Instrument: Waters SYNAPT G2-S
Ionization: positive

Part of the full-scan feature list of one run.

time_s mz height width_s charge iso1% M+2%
525 614.3888 1.3e5 14 1 26 -
525 709.4485 8.5e4 14 - - -
525 636.4016 8.2e4 18 2 65 -
525 731.4620 6.3e4 21 2 78 -
525 753.4747 4.3e4 18 2 73 -
525 558.6766 2.9e4 21 - - -
525 573.3519 2.6e4 18 - - -
525 728.9832 2.3e4 26 2 76 -
525 633.9245 2.2e4 18 - - -
525 509.9793 2.1e4 13 - - -
525 827.0226 1.8e4 14 2 68 -
525 588.0279 1.5e4 13 3 99 -
525 603.3973 1.5e4 14 - - -
525 750.9971 1.5e4 18 - - -
525 542.3471 1.4e4 18 - - -
525 637.0596 1.2e4 26 - - -
525 848.5356 1.2e4 14 - - -
525 635.4041 7.4e3 30 - - -
525 145.1220 6.3e3 69 - - -
525 741.4579 6.0e3 55 - - -
525 843.5244 4.7e3 43 - - -
525 609.3809 4.5e3 46 - - -
525 131.1065 3.8e3 60 - - -
525 237.1573 3.7e3 39 - - -
529 184.0731 2.7e5 18 - - -
529 687.4355 9.5e4 13 2 71 -
529 782.4951 4.1e4 18 2 80 -
529 684.9566 3.3e4 25 2 70 -
529 737.4971 1.5e4 21 - - -
529 240.0989 1.4e4 35 - - -
529 780.5191 1.2e4 30 - - -
529 622.0497 1.1e4 34 - - -
529 802.0304 1.1e4 25 2 97 -
529 159.1378 8.2e3 64 - - -
529 674.4118 8.2e3 21 - - -
529 605.7202 6.8e3 26 - - -
529 203.1637 5.2e3 57 - - -
529 191.1275 4.7e3 78 - - -
529 147.1014 4.4e3 69 - - -
529 821.5335 4.2e3 26 - - -
529 310.2035 3.1e3 30 - - -
534 643.4092 1.2e5 14 2 67 -
534 665.4220 9.0e4 18 2 69 -
534 738.4685 6.8e4 14 2 70 -
534 760.4819 4.9e4 14 2 75 -
534 640.9309 3.5e4 26 2 70 -
534 662.9444 2.9e4 26 - - -
534 547.3545 2.3e4 18 - - -
534 758.0032 2.0e4 14 2 78 -
534 736.4918 1.9e4 30 - - -
534 641.3977 1.1e4 21 3 91 -
534 576.3720 1.1e4 26 - - -
534 768.4714 1.1e4 21 - - -
534 749.4903 9.9e3 30 - - -
534 656.0718 9.1e3 26 3 117 -
534 747.4568 8.0e3 21 - - -
534 671.4206 7.1e3 38 - - -
534 564.3473 5.6e3 30 - - -
534 719.4436 4.3e3 39 - - -
534 205.1431 3.1e3 57 - - -
534 235.1535 2.6e3 34 - - -
537 496.3374 5.2e6 18 1 28 -
537 518.3190 6.1e5 18 1 23 -
537 478.3267 1.5e5 18 - - -
537 649.4106 6.2e4 26 - - -
537 104.1070 5.4e4 34 - - -
537 716.4562 5.0e4 18 2 80 -
537 693.4368 4.5e4 14 - - -
537 737.4618 2.7e4 14 - - -
537 811.5159 2.3e4 21 2 88 -
537 713.9766 2.2e4 26 2 75 -
537 618.9181 2.1e4 26 - - -
537 781.4889 1.5e4 23 - - -
537 705.4640 1.4e4 13 - - -
537 728.4931 9.8e3 34 - - -
537 831.0514 8.0e3 34 - - -
537 785.4823 5.6e3 55 - - -
542 522.3526 7.2e5 13 - - -
542 544.3343 1.1e5 16 1 28 -
542 672.4303 9.3e4 13 2 71 -
542 577.3705 8.4e4 13 - - -
542 599.3837 7.5e4 16 1 28 -
542 694.4424 7.1e4 16 2 73 -
542 669.9522 3.2e4 21 - - -
542 692.4660 2.2e4 25 - - -
542 790.5069 1.7e4 13 - - -
542 597.3707 1.6e4 21 - - -
542 787.0246 1.4e4 25 2 89 -
542 702.4291 1.4e4 13 1 60 -
542 795.5378 1.2e4 13 - - -
542 660.7431 8.7e3 35 - - -
542 675.4198 6.5e3 43 - - -
542 608.3724 5.3e3 26 - - -
542 103.0753 3.4e3 64 - - -
542 249.1689 3.0e3 60 - - -
546 650.4164 9.4e4 18 1 30 -
546 745.4768 5.1e4 18 2 75 -
546 767.4897 4.4e4 18 - - -
546 647.9387 3.0e4 26 2 73 -
546 742.9981 2.0e4 26 2 83 -
